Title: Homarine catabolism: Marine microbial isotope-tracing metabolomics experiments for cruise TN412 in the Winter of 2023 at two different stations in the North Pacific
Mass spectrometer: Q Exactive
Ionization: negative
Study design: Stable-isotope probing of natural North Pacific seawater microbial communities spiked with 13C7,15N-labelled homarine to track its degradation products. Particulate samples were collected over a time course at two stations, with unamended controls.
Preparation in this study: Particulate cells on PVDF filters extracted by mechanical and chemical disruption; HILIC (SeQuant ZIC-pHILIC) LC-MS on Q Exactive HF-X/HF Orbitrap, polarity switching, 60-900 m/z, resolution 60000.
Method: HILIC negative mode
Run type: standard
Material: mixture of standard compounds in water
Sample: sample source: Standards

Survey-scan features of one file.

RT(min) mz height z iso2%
12.43 380.125 2.2e5 - -
12.44 188.056 1.4e7 1 1
12.44 128.034 8.0e5 1 -
12.44 144.066 5.1e5 1 -
12.44 170.045 3.0e5 - -
12.46 154.017 5.9e6 1 -
12.49 106.040 5.0e5 - -
12.52 122.024 6.8e5 1 -
12.55 152.001 2.0e6 1 6
12.56 88.039 9.4e5 - -
12.58 61.987 1.8e6 - -
12.64 214.080 2.1e5 - -
12.69 106.040 2.4e5 - -
12.70 138.022 3.6e6 1 5
12.75 61.987 2.0e6 - -
12.81 182.043 5.1e5 1 -
12.81 61.001 2.2e5 - -
12.84 160.061 2.3e6 1 -
12.96 174.040 1.5e6 - -
12.96 196.022 3.8e5 - -
12.96 558.065 3.0e5 1 -
12.98 156.029 2.7e6 1 -
12.98 112.039 6.5e5 1 -
13.01 98.024 3.3e5 - -
13.01 516.157 3.1e5 1 -
13.02 61.996 4.8e5 - -
13.06 341.109 2.5e6 1 -
13.06 171.006 1.5e6 1 -
13.06 363.091 3.3e5 - -
13.06 513.123 2.2e5 1 -
13.07 106.040 6.6e5 - -
13.07 61.001 2.6e5 - -
13.07 214.081 2.1e5 - -
13.09 61.017 2.7e5 - -
13.10 85.028 1.5e6 1 -
13.10 404.105 4.2e5 1 -
13.12 129.018 3.4e6 1 -
13.24 606.075 1.7e6 1 6
13.24 628.057 3.2e5 1 -
13.24 302.534 3.2e5 2 -
